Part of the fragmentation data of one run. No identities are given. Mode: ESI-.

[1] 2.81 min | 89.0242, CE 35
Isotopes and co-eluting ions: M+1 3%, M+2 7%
89.0241; 999 / 81.2195; 140 / 61.1157; 165 / 58.1837; 135

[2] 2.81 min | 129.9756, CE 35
61.9881; 999

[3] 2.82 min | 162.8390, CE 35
162.8385; 999 / 151.6948; 300 / 118.6343; 311 / 94.3203; 358 / 89.9638; 313 / 86.6240; 312 / 64.4858; 306 / 53.8182; 290 / 51.9870; 348

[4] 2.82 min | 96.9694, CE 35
79.9570; 843 / 78.9587; 999

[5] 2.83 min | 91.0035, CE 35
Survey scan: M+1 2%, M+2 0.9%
84.4039; 987 / 69.2577; 922 / 64.7395; 847 / 60.5400; 999 / 58.0167; 962

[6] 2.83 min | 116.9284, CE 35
116.9282; 720 / 99.9255; 999 / 73.0291; 109

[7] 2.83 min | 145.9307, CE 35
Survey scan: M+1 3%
101.1101; 586 / 100.9331; 743 / 87.9883; 503 / 68.9076; 481 / 66.0331; 535 / 61.9880; 999 / 56.0245; 581

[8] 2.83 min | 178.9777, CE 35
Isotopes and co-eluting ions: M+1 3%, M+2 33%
167.6693; 115 / 151.5665; 119 / 150.8077; 159 / 134.9876; 999 / 90.9978; 895 / 78.8425; 121 / 72.5984; 107 / 58.1419; 111 / 57.4443; 107 / 54.2020; 115

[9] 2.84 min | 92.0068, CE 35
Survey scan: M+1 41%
74.9027; 873 / 65.1527; 999 / 63.8319; 928 / 63.7014; 888 / 59.1981; 918 / 54.8598; 953 / 50.9725; 850

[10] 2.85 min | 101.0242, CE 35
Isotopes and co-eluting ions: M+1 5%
98.7669; 948 / 92.0819; 828 / 91.2654; 865 / 86.5833; 906 / 75.0243; 993 / 72.5617; 999

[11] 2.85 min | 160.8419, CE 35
160.8416; 999 / 149.9832; 438 / 74.0986; 301

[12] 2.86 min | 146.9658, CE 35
61.9881; 999

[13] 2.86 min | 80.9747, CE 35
69.2447; 999

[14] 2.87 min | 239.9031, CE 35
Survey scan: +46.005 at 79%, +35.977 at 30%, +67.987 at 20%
100.0619; 969 / 63.0777; 936 / 53.0729; 932 / 51.9223; 999

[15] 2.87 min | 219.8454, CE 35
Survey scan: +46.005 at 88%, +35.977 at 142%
203.0992; 391 / 185.8208; 431 / 129.8671; 999 / 67.0728; 435

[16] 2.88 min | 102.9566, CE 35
90.4748; 897 / 73.0671; 889 / 69.2549; 916 / 62.7246; 999 / 51.8452; 892

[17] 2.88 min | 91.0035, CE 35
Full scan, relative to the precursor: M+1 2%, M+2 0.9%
77.0555; 943 / 59.2175; 755 / 56.2732; 739 / 53.9345; 999 / 50.3114; 747

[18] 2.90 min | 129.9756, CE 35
61.9881; 999

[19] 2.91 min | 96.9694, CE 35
92.0193; 44 / 79.9571; 779 / 78.9588; 999 / 75.9834; 46

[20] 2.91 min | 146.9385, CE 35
61.9881; 999

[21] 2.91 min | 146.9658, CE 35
61.9881; 999

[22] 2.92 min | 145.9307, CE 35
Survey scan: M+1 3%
119.9043; 491 / 110.2414; 573 / 69.3008; 478 / 66.6669; 550 / 66.6093; 514 / 61.9879; 999 / 58.1373; 523 / 52.6451; 536

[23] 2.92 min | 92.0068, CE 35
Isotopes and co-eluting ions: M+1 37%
85.0308; 956 / 75.5492; 999 / 71.8091; 933 / 68.3956; 894 / 62.9722; 924

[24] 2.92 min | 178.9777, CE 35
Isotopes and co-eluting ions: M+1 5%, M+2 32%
178.9781; 208 / 173.5553; 208 / 147.4499; 141 / 134.9877; 968 / 128.1736; 137 / 113.6013; 138 / 90.9978; 999 / 75.3729; 140 / 65.7339; 145 / 64.3368; 133

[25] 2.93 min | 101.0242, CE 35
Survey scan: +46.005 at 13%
75.7344; 717 / 74.7395; 728 / 72.5845; 999

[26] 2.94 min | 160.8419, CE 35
160.8414; 999 / 119.1539; 267 / 111.9093; 283 / 80.1946; 311 / 75.2850; 320

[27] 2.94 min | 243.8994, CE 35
197.9061; 204 / 150.0158; 86 / 150.0022; 123 / 81.0633; 80 / 77.0728; 83 / 63.9582; 74 / 61.9881; 999

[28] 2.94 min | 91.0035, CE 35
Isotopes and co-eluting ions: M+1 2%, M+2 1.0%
74.4931; 769 / 53.2601; 999

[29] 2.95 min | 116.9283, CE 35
116.9282; 704 / 99.9255; 999 / 73.0291; 90

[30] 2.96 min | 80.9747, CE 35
69.0278; 921 / 51.8423; 999 / 51.8224; 920 / 51.5355; 903

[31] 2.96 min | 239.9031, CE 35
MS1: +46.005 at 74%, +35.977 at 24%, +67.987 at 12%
214.9070; 999 / 187.4585; 984 / 181.6586; 850 / 180.7706; 880 / 175.4454; 960 / 172.8080; 945 / 141.7704; 841 / 72.3078; 825

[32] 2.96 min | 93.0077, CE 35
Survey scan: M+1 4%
90.8806; 868 / 89.2751; 789 / 54.9470; 880 / 54.5379; 843 / 52.9157; 999

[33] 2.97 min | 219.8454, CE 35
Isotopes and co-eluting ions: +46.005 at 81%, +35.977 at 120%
219.8452; 793 / 205.1221; 915 / 170.1276; 831 / 162.9875; 999 / 150.0784; 754 / 140.0481; 903 / 124.8953; 761 / 92.9578; 794 / 64.9977; 747

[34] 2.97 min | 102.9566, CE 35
95.7851; 965 / 80.9643; 922 / 70.1543; 999 / 62.4933; 950 / 57.8718; 909 / 56.5750; 827 / 55.9749; 859 / 54.2084; 926

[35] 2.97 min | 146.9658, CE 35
61.9881; 999

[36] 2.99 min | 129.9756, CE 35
61.9881; 999

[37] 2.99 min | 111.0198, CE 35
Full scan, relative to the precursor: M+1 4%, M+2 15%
111.0196; 999 / 103.5187; 660 / 100.8009; 697 / 95.7458; 728 / 84.5600; 667 / 80.8598; 835 / 76.7967; 763 / 73.5421; 697 / 72.0418; 678 / 62.3422; 689

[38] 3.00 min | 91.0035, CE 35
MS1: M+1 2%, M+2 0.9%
70.7885; 880 / 62.7617; 868 / 61.9657; 943 / 60.6081; 880 / 57.8275; 908 / 54.3873; 999

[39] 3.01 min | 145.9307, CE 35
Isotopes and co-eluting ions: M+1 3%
129.8616; 316 / 120.7637; 297 / 79.9960; 314 / 76.4233; 309 / 61.9879; 999 / 60.8547; 315 / 55.7019; 315

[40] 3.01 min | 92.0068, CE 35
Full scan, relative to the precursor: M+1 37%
73.6311; 959 / 56.1462; 999

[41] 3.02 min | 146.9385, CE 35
61.9881; 999

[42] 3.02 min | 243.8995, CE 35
197.9060; 130 / 120.8950; 77 / 115.0072; 76 / 82.8994; 71 / 81.9089; 75 / 66.9666; 80 / 61.9880; 999

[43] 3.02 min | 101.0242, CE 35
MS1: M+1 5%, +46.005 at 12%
80.3854; 889 / 66.7979; 939 / 64.0618; 999 / 61.3357; 864 / 58.3123; 934 / 51.1453; 879

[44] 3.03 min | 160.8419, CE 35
160.8417; 999 / 138.1845; 421 / 118.0771; 392 / 104.9856; 423 / 96.1298; 509 / 58.0251; 418

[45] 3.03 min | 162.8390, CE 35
162.8388; 999 / 133.9259; 602 / 118.9920; 902 / 100.1318; 593 / 85.0149; 569 / 83.9686; 534 / 69.9604; 663 / 61.9880; 679 / 53.9873; 579 / 51.9047; 525

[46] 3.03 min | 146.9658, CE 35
61.9881; 999

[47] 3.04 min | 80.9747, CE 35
57.9950; 999

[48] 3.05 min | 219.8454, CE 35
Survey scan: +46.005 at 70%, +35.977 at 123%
205.1233; 629 / 163.1215; 474 / 129.8667; 999 / 102.9926; 528 / 76.0178; 487 / 64.0648; 491 / 64.0393; 443

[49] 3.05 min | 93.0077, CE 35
84.8570; 925 / 83.1058; 999 / 74.7452; 935 / 68.5204; 909 / 58.6745; 914 / 56.2854; 884 / 54.8988; 915 / 52.3756; 867

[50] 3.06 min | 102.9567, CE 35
92.1469; 878 / 84.5861; 939 / 75.4259; 877 / 74.9058; 866 / 72.4707; 849 / 72.0189; 920 / 70.4025; 999 / 63.7687; 966 / 53.5631; 866

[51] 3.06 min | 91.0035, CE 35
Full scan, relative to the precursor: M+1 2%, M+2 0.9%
83.5248; 773 / 82.2095; 819 / 63.3654; 831 / 58.4888; 849 / 57.7945; 762 / 55.3596; 999

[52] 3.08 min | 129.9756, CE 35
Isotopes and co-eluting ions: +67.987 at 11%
61.9881; 999

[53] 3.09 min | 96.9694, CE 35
91.0450; 51 / 79.9571; 657 / 78.9588; 999

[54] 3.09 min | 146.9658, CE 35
61.9881; 999

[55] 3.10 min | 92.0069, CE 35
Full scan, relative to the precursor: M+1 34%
90.4026; 866 / 85.1192; 999 / 68.1748; 954 / 67.3730; 745 / 53.5771; 829 / 53.4746; 744 / 51.8737; 773 / 51.5748; 726

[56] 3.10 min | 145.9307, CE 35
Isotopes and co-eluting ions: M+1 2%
82.8780; 400 / 78.0463; 421 / 77.0373; 439 / 76.0748; 490 / 74.9553; 574 / 61.9880; 999 / 52.9362; 501

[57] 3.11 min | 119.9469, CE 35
116.4574; 137 / 114.2536; 134 / 113.7162; 127 / 108.7829; 134 / 103.2997; 121 / 62.3878; 130 / 61.9880; 999 / 55.1525; 138 / 54.1361; 141

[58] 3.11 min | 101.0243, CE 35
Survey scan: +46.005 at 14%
86.1733; 972 / 73.5157; 999 / 71.8026; 917 / 64.9628; 955 / 64.8557; 935 / 64.5445; 888 / 58.7821; 883 / 56.9487; 867 / 53.8554; 985 / 53.6273; 938

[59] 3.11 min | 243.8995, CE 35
225.8286; 83 / 211.2634; 97 / 197.9065; 122 / 133.1234; 90 / 76.9390; 104 / 61.9881; 999

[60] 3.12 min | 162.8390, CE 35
162.8386; 999 / 156.0497; 387 / 118.9925; 476 / 66.9023; 360 / 61.9880; 627

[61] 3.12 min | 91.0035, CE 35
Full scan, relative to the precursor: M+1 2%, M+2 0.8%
89.4241; 921 / 80.5424; 947 / 76.5545; 934 / 72.3692; 999 / 66.9414; 869

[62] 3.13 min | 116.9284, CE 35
116.9282; 776 / 99.9255; 999 / 73.0290; 105

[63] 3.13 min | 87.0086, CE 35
87.0082; 999 / 70.8612; 978 / 63.9303; 900 / 62.0962; 838 / 55.6134; 922

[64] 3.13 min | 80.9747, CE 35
65.6602; 859 / 60.3793; 779 / 60.0634; 947 / 58.7671; 788 / 57.1328; 999 / 51.7323; 890

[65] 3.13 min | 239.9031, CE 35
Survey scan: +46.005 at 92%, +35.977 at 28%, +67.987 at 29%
215.5851; 850 / 214.5573; 868 / 211.9187; 826 / 126.7971; 742 / 115.4095; 921 / 107.1245; 779 / 103.3662; 999 / 102.9187; 828 / 56.2249; 780

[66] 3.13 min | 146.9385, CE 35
61.9881; 999

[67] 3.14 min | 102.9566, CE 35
91.9636; 810 / 86.2392; 999 / 79.9019; 876 / 51.0603; 905

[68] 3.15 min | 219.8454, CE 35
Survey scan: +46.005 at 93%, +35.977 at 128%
150.0008; 764 / 149.9875; 999 / 132.1550; 598 / 111.9990; 521 / 98.1206; 502 / 84.9485; 657 / 73.0929; 516

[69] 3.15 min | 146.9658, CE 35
61.9881; 999

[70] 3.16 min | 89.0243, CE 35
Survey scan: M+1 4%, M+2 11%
89.0239; 999 / 81.8978; 205 / 71.0464; 199 / 55.0409; 181

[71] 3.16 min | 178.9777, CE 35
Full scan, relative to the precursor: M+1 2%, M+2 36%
153.1561; 108 / 134.9877; 999 / 109.9998; 137 / 106.1030; 112 / 90.9978; 933

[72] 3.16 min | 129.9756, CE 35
61.9881; 999

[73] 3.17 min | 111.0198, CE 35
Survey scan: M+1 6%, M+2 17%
111.0195; 999 / 87.8040; 516 / 64.0273; 548

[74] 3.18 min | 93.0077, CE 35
67.0120; 918 / 64.0715; 999 / 56.5618; 922 / 51.2030; 952

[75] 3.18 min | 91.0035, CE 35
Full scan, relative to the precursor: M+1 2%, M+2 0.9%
75.5142; 881 / 70.4817; 788 / 68.9549; 773 / 68.9445; 831 / 66.8235; 905 / 60.5601; 830 / 60.5380; 923 / 58.6096; 999 / 57.9957; 792 / 52.3819; 933

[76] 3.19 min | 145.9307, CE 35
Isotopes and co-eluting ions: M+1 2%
139.0613; 313 / 106.9569; 340 / 78.0021; 318 / 74.9905; 300 / 61.9879; 999

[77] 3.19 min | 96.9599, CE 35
96.9598; 999 / 79.9571; 513 / 78.9587; 769 / 76.7613; 38 / 76.5622; 34 / 72.3095; 32 / 58.2839; 30 / 57.4687; 41 / 53.8799; 36

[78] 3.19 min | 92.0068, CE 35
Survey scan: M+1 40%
85.5834; 704 / 66.7745; 814 / 66.7704; 833 / 65.3833; 795 / 63.8685; 999 / 62.3263; 834 / 57.5448; 853 / 55.2416; 804

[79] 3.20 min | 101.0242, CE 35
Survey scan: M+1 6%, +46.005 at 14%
95.9302; 962 / 81.1028; 999 / 67.0010; 908 / 66.9627; 820 / 60.0690; 910

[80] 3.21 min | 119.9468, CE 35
98.5040; 138 / 96.2353; 128 / 92.5384; 135 / 79.8558; 129 / 61.9880; 999 / 61.2103; 132

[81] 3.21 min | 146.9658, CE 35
61.9881; 999

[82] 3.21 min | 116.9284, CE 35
116.9282; 628 / 99.9255; 999 / 73.0290; 84

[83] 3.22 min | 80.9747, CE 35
74.4104; 858 / 70.7092; 817 / 69.6329; 959 / 69.5616; 999 / 66.3963; 896 / 66.3887; 973 / 55.8260; 941

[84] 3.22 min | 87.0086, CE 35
77.7536; 987 / 62.1159; 999 / 59.8829; 763 / 59.1778; 918 / 54.1084; 959 / 51.7008; 958

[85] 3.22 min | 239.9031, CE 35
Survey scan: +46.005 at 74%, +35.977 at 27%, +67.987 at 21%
204.1301; 799 / 170.3063; 831 / 165.9639; 830 / 135.3777; 975 / 112.4105; 771 / 92.8032; 891 / 87.6394; 733 / 77.6337; 999 / 69.5317; 808 / 50.0173; 704

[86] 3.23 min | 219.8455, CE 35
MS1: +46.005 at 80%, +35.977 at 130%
129.8669; 999 / 77.0912; 806 / 51.9038; 665

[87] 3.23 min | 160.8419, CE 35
160.8418; 999 / 106.9984; 434 / 96.9471; 440 / 67.9666; 439

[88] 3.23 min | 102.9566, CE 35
99.1819; 866 / 87.2186; 949 / 83.5296; 947 / 71.1398; 972 / 66.3401; 926 / 54.1825; 999

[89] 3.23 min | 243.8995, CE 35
224.0686; 95 / 197.9062; 164 / 175.9683; 117 / 61.9880; 999 / 60.0205; 106

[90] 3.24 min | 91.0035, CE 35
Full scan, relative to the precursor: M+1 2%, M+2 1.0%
70.4793; 999 / 65.6699; 994 / 57.3118; 928 / 54.9836; 950 / 54.3529; 934 / 54.1444; 984 / 54.0764; 983 / 51.2706; 957

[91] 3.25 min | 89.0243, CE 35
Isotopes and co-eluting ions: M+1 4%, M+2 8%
89.0242; 999 / 67.5512; 197 / 62.6272; 199

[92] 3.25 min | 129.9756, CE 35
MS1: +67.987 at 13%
61.9881; 999

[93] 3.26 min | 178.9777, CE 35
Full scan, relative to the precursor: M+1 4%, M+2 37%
134.9876; 982 / 90.9978; 999 / 73.9214; 122 / 68.9225; 130 / 64.0682; 102 / 56.9187; 110

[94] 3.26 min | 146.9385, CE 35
61.9881; 999

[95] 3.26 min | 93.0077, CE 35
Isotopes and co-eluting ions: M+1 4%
76.9179; 855 / 76.1380; 999 / 67.8587; 919 / 63.8368; 859 / 59.3184; 809 / 51.5907; 918

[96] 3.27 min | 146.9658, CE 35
61.9881; 999

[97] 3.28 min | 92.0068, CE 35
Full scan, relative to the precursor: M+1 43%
87.8264; 999 / 86.1076; 814 / 85.4649; 881 / 78.9076; 877 / 73.2895; 840 / 72.0665; 817 / 59.3473; 919 / 54.7162; 972 / 53.5679; 861 / 51.5860; 922

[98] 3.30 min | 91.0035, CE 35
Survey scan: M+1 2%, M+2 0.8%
83.8207; 969 / 77.4935; 773 / 76.1908; 824 / 67.8563; 906 / 59.7106; 858 / 53.1553; 999

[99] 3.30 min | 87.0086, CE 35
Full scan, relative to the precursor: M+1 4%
83.3846; 999 / 73.3474; 841 / 62.5351; 885 / 59.6940; 882 / 51.6616; 989

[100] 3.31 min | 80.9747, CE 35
65.8245; 903 / 63.6939; 999 / 58.7669; 976 / 56.0344; 842

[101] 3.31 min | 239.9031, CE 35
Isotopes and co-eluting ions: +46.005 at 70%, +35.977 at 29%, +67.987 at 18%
237.1131; 937 / 230.8805; 857 / 214.8951; 999 / 169.2023; 983 / 109.1204; 973 / 52.9896; 988

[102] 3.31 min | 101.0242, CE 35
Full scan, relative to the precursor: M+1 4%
99.3709; 787 / 78.3129; 834 / 76.2189; 802 / 66.9673; 999 / 61.3227; 903 / 60.8373; 879 / 58.9855; 764 / 54.0139; 893 / 52.4874; 731

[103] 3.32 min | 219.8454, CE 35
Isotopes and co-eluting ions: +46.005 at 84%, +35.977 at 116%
219.8446; 293 / 177.8218; 283 / 129.8667; 999

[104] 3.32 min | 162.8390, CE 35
162.8388; 999 / 100.2954; 356 / 70.1701; 371 / 54.9927; 313 / 53.9874; 333

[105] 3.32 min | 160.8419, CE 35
160.8416; 999 / 150.0054; 390 / 149.9989; 439 / 141.1519; 301 / 73.0149; 353

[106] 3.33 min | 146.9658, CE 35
61.9881; 999

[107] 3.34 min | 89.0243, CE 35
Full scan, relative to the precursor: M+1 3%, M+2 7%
89.0241; 999 / 85.1684; 162 / 74.8860; 162 / 71.4827; 180 / 66.4073; 195 / 64.3182; 199 / 60.8775; 154 / 60.2887; 174 / 59.2649; 176 / 57.8251; 178

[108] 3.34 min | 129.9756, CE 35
61.9881; 999

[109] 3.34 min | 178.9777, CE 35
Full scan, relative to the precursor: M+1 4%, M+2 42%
134.9876; 917 / 122.0813; 129 / 105.9421; 133 / 96.8986; 109 / 90.9978; 999 / 54.0034; 165

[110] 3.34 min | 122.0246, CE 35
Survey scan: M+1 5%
122.0241; 797 / 61.9879; 999 / 56.0255; 345

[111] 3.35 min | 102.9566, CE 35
89.6158; 749 / 79.7299; 755 / 76.1158; 787 / 73.0718; 860 / 71.7477; 796 / 50.7736; 999

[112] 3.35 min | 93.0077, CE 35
76.4914; 892 / 76.3009; 999 / 71.1334; 888 / 64.0062; 969 / 63.5976; 939 / 60.3274; 918 / 54.9876; 976

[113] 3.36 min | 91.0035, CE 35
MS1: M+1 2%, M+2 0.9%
78.8598; 810 / 76.2443; 883 / 70.7978; 923 / 70.2784; 831 / 69.4742; 885 / 69.2873; 999 / 67.9749; 930 / 51.5039; 842

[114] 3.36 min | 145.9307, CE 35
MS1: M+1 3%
94.2542; 479 / 93.3052; 416 / 91.9830; 556 / 78.1295; 468 / 74.6962; 553 / 64.2494; 387 / 61.9879; 999

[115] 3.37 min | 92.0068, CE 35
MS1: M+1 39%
89.3388; 922 / 75.7486; 957 / 61.6596; 939 / 59.2248; 980 / 54.0954; 999 / 51.7094; 879 / 51.6839; 946

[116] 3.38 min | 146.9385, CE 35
61.9881; 999

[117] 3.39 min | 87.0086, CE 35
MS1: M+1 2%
82.1719; 734 / 70.8244; 958 / 68.3144; 741 / 67.0183; 775 / 58.6315; 801 / 54.4843; 733 / 51.4143; 999

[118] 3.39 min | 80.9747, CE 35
58.5432; 999

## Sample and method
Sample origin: Vibrio cholerae
Acquired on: Thermo Fusion Orbitrap
Strain: N16961 background
Material: bacterial cells
Method: rp neg
Sample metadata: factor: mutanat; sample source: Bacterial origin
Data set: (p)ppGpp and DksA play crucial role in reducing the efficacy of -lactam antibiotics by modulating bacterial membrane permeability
